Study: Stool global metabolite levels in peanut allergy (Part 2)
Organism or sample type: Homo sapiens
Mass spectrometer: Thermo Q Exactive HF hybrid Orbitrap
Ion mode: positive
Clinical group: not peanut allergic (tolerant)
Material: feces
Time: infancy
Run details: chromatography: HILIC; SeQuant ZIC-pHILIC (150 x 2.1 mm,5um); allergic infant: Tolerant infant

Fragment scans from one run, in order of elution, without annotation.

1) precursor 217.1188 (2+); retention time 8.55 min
mz=56.0504 I=10
mz=70.0660 I=45
mz=74.0609 I=39
mz=116.0710 I=100
mz=157.0976 I=5
mz=158.0817 I=6
mz=199.1078 I=21
mz=217.1188 I=51

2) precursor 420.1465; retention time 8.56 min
mz=258.0949 I=3
mz=420.1481 I=100

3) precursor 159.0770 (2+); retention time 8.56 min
mz=68.0503 I=8
mz=72.0816 I=4
mz=81.0455 I=22
mz=82.0533 I=18
mz=83.0610 I=5
mz=95.0610 I=26
mz=111.0558 I=57
mz=115.0545 I=4
mz=117.0577 I=6
mz=123.0556 I=55
mz=130.0653 I=5
mz=132.0811 I=14
mz=141.0660 I=100
mz=142.0658 I=4
mz=159.0766 I=13

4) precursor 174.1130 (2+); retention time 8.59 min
mz=68.0503 I=21
mz=69.0707 I=6
mz=82.0656 I=9
mz=86.0355 I=5
mz=86.0605 I=5
mz=91.0547 I=4
mz=93.0706 I=11
mz=110.0969 I=45
mz=114.0554 I=49
mz=128.0709 I=4
mz=128.1072 I=2
mz=132.0663 I=4
mz=156.1022 I=100
mz=174.1127 I=68

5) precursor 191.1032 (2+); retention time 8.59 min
mz=56.0503 I=18
mz=57.0343 I=10
mz=74.0609 I=100
mz=77.9315 I=4
mz=78.4855 I=4
mz=78.5369 I=3
mz=84.0449 I=5
mz=85.7816 I=4
mz=86.3503 I=4
mz=89.8136 I=5
mz=90.0553 I=4
mz=102.0556 I=5
mz=102.0751 I=3
mz=117.0187 I=10
mz=120.0659 I=44
mz=130.0497 I=6
mz=132.0487 I=11
mz=133.0316 I=3
mz=143.0343 I=14
mz=150.0585 I=10
mz=173.0924 I=17
mz=191.1024 I=24

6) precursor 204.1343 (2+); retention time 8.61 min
mz=53.0395 I=2
mz=56.0504 I=3
mz=60.0452 I=5
mz=68.0504 I=3
mz=69.0342 I=5
mz=70.0659 I=3
mz=80.0502 I=3
mz=81.0341 I=5
mz=84.0451 I=18
mz=96.0450 I=25
mz=97.0289 I=7
mz=98.0606 I=12
mz=109.0290 I=5
mz=126.0553 I=37
mz=127.0394 I=3
mz=138.0551 I=100
mz=144.0656 I=37
mz=168.0657 I=24
mz=186.0761 I=18
mz=204.1346 I=9

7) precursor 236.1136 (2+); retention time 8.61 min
mz=57.0344 I=6
mz=58.0660 I=30
mz=59.0741 I=7
mz=60.0454 I=17
mz=78.7081 I=7
mz=82.2343 I=5
mz=84.0451 I=48
mz=86.0971 I=66
mz=87.1003 I=31
mz=96.0451 I=19
mz=98.0609 I=8
mz=121.7797 I=5
mz=126.0553 I=100
mz=138.0550 I=55
mz=138.5587 I=5
mz=144.0660 I=51
mz=168.0657 I=24
mz=186.0762 I=47
mz=200.0921 I=5
mz=204.0865 I=62
mz=210.1325 I=5
mz=218.1024 I=21

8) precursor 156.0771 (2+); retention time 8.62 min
mz=56.0503 I=2
mz=60.0576 I=3
mz=81.0454 I=3
mz=83.0611 I=7
mz=93.0453 I=5
mz=109.0639 I=3
mz=110.0718 I=100
mz=110.0964 I=2
mz=138.0483 I=2
mz=156.0770 I=27

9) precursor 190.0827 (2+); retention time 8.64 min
mz=59.0613 I=13
mz=84.0454 I=3
mz=85.0404 I=34
mz=88.0401 I=9
mz=101.0715 I=46
mz=105.0667 I=3
mz=130.0502 I=25
mz=131.0454 I=100
mz=145.0608 I=9
mz=147.0765 I=16
mz=173.0558 I=18

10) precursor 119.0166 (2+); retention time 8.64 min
mz=55.0189 I=17
mz=59.0737 I=3
mz=61.0116 I=5
mz=72.0818 I=6
mz=72.2046 I=3
mz=73.0293 I=100
mz=73.0850 I=22
mz=74.9908 I=49
mz=75.0273 I=11
mz=75.1777 I=3
mz=77.0064 I=100
mz=78.4527 I=3
mz=78.4998 I=3
mz=78.5242 I=3
mz=78.5990 I=3
mz=82.0225 I=4
mz=82.1067 I=3
mz=85.9061 I=4
mz=89.8297 I=3
mz=94.2880 I=4
mz=119.0165 I=61
mz=128.3362 I=3

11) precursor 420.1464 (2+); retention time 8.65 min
mz=258.0953 I=3
mz=420.1481 I=100

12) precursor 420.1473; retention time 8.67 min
mz=258.0955 I=3
mz=420.1480 I=100

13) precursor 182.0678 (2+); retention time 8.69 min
mz=75.0449 I=2
mz=79.2043 I=2
mz=79.2246 I=2
mz=84.0563 I=4
mz=86.0355 I=6
mz=97.0515 I=4
mz=101.0604 I=2
mz=107.8710 I=2
mz=109.0510 I=2
mz=113.0463 I=5
mz=126.0776 I=6
mz=137.0459 I=3
mz=154.0725 I=68
mz=182.0675 I=100

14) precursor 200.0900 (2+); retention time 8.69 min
mz=54.1239 I=1
mz=70.0658 I=2
mz=75.4234 I=1
mz=77.9359 I=1
mz=78.7103 I=1
mz=78.7386 I=1
mz=78.7692 I=1
mz=78.7995 I=1
mz=78.8047 I=1
mz=82.3043 I=1
mz=86.0542 I=1
mz=86.0602 I=1
mz=86.0893 I=1
mz=109.5375 I=1
mz=112.0762 I=1
mz=121.7785 I=2
mz=141.0647 I=1
mz=154.0854 I=4
mz=154.0983 I=1
mz=155.0681 I=13
mz=182.2603 I=1
mz=200.0890 I=100

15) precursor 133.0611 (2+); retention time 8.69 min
mz=61.0117 I=64
mz=64.4099 I=8
mz=72.0174 I=7
mz=72.0815 I=8
mz=75.0038 I=8
mz=78.3087 I=7
mz=78.3545 I=7
mz=78.4083 I=7
mz=78.4645 I=7
mz=81.8590 I=8
mz=85.0295 I=10
mz=85.5866 I=8
mz=85.7002 I=9
mz=86.3515 I=7
mz=87.0270 I=100
mz=87.1005 I=62
mz=89.6285 I=9
mz=89.7039 I=8
mz=90.0557 I=99
mz=91.0837 I=8
mz=94.0308 I=9
mz=107.8678 I=8

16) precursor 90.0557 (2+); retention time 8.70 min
mz=54.1244 I=7
mz=55.1080 I=8
mz=58.9333 I=8
mz=60.0455 I=9
mz=64.2227 I=7
mz=69.6022 I=8
mz=70.6923 I=9
mz=72.0816 I=100
mz=72.5745 I=12
mz=73.0850 I=40
mz=75.6728 I=10
mz=77.7752 I=11
mz=77.9381 I=9
mz=78.9534 I=9
mz=78.9678 I=11
mz=78.9730 I=9
mz=78.9924 I=10
mz=79.0222 I=11
mz=79.1763 I=10
mz=86.3072 I=9
mz=90.0558 I=53
mz=99.6283 I=9

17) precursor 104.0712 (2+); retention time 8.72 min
mz=56.0504 I=3
mz=58.0660 I=100
mz=61.0115 I=7
mz=86.0607 I=5
mz=104.0711 I=22

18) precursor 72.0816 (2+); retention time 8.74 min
mz=55.0552 I=7
mz=64.4128 I=1
mz=72.0816 I=100
mz=75.1567 I=1
mz=75.1986 I=1
mz=77.9396 I=1
mz=78.4570 I=1
mz=78.4948 I=2
mz=78.5033 I=1
mz=81.8711 I=1
mz=81.9808 I=1
mz=82.0211 I=1
mz=82.0499 I=1
mz=85.7530 I=2
mz=85.7903 I=1
mz=85.7963 I=1
mz=85.8055 I=1
mz=85.8310 I=1
mz=85.8620 I=1
mz=89.7859 I=1
mz=89.8190 I=1
mz=89.8250 I=1

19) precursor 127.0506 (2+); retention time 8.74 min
mz=81.0455 I=100
mz=127.0505 I=32

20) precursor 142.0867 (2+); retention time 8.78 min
mz=55.0551 I=18
mz=96.0814 I=100
mz=112.0594 I=4
mz=124.0593 I=7
mz=142.0869 I=56

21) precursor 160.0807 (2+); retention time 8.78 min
mz=55.0551 I=19
mz=69.0707 I=3
mz=70.0659 I=4
mz=81.0580 I=2
mz=96.0814 I=100
mz=112.0594 I=3
mz=114.0918 I=11
mz=124.0593 I=2
mz=142.0865 I=86

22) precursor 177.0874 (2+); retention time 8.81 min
mz=70.0660 I=59
mz=71.0500 I=100
mz=88.0764 I=12
mz=99.0449 I=4
mz=114.0552 I=13
mz=117.0552 I=8
mz=131.0818 I=40
mz=134.0812 I=17
mz=160.0605 I=26
mz=177.0868 I=10

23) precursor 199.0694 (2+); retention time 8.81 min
mz=58.9307 I=2
mz=72.7541 I=2
mz=74.0972 I=3
mz=75.7954 I=2
mz=79.1252 I=2
mz=79.1498 I=2
mz=82.2012 I=2
mz=82.7555 I=2
mz=86.3516 I=2
mz=90.5757 I=2
mz=98.9844 I=2
mz=99.1362 I=2
mz=121.7754 I=2
mz=131.4665 I=2
mz=138.0531 I=12
mz=153.0639 I=16
mz=153.3381 I=3
mz=156.0635 I=2
mz=181.1709 I=2
mz=182.0425 I=26
mz=184.4629 I=2
mz=199.0692 I=100

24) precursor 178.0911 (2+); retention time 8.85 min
mz=56.0504 I=92
mz=59.0500 I=7
mz=70.0660 I=3
mz=71.0500 I=4
mz=71.0692 I=5
mz=72.0532 I=7
mz=74.0244 I=19
mz=74.0608 I=24
mz=84.0450 I=10
mz=85.0291 I=2
mz=102.0555 I=80
mz=132.1021 I=100
mz=160.0968 I=2
mz=161.0639 I=3

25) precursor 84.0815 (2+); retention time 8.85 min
mz=55.0552 I=1
mz=56.0504 I=16
mz=67.0550 I=3
mz=69.0580 I=1
mz=70.6866 I=1
mz=72.2790 I=1
mz=77.9314 I=1
mz=78.7069 I=1
mz=78.7265 I=1
mz=78.8090 I=1
mz=82.1690 I=1
mz=82.2554 I=1
mz=82.3248 I=1
mz=84.0815 I=100
mz=86.0360 I=1
mz=86.0416 I=1
mz=86.1099 I=1
mz=90.0559 I=1
mz=90.0889 I=1
mz=94.3932 I=1
mz=94.4290 I=1
mz=99.0798 I=1

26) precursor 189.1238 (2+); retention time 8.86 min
mz=57.0345 I=5
mz=60.0817 I=9
mz=70.0660 I=100
mz=72.0812 I=3
mz=84.0451 I=3
mz=84.0815 I=5
mz=113.0350 I=6
mz=114.0917 I=13
mz=116.0710 I=16
mz=126.0916 I=80
mz=130.0501 I=20
mz=143.1180 I=16
mz=147.0635 I=6
mz=172.0975 I=2
mz=189.1236 I=51

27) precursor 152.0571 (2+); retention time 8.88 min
mz=56.0505 I=1
mz=59.0500 I=2
mz=73.0655 I=4
mz=79.0548 I=1
mz=82.0413 I=1
mz=89.0605 I=2
mz=90.6300 I=1
mz=94.8350 I=1
mz=95.0494 I=1
mz=96.2142 I=1
mz=106.0491 I=2
mz=106.0657 I=1
mz=107.0356 I=1
mz=109.0514 I=1
mz=110.0353 I=10
mz=117.0917 I=1
mz=124.0757 I=2
mz=128.0454 I=3
mz=134.0603 I=15
mz=135.0302 I=9
mz=135.1019 I=1
mz=152.0570 I=100

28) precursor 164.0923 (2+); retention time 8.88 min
mz=56.0505 I=9
mz=57.0346 I=19
mz=72.0454 I=7
mz=72.0819 I=8
mz=73.0293 I=17
mz=74.0609 I=6
mz=75.0449 I=96
mz=82.0659 I=7
mz=82.3192 I=6
mz=84.0454 I=7
mz=85.0292 I=17
mz=86.0149 I=6
mz=96.2180 I=8
mz=100.0250 I=25
mz=100.0762 I=58
mz=111.0449 I=6
mz=118.0866 I=87
mz=128.0715 I=16
mz=129.0549 I=8
mz=146.0817 I=72
mz=147.0654 I=6
mz=164.0919 I=100

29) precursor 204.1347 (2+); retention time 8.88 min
mz=53.0395 I=2
mz=56.0505 I=3
mz=60.0453 I=5
mz=69.0345 I=5
mz=70.0660 I=3
mz=71.0499 I=3
mz=80.0501 I=3
mz=81.0343 I=5
mz=84.0451 I=22
mz=96.0450 I=22
mz=97.0290 I=7
mz=98.0606 I=10
mz=108.0449 I=2
mz=109.0289 I=4
mz=126.0553 I=48
mz=127.0392 I=3
mz=138.0552 I=100
mz=144.0657 I=42
mz=158.1293 I=3
mz=168.0658 I=25
mz=186.0764 I=20
mz=204.1344 I=21

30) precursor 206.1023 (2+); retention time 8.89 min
mz=56.0503 I=14
mz=60.0452 I=6
mz=68.0504 I=7
mz=75.8700 I=5
mz=84.0451 I=33
mz=96.0813 I=26
mz=119.0690 I=6
mz=124.0762 I=9
mz=126.0552 I=4
mz=128.0602 I=3
mz=129.0547 I=3
mz=132.0445 I=57
mz=138.0549 I=9
mz=140.0600 I=10
mz=142.0865 I=23
mz=146.0811 I=7
mz=160.0970 I=46
mz=170.0817 I=49
mz=178.0501 I=48
mz=188.0924 I=31
mz=189.0747 I=20
mz=206.1027 I=100
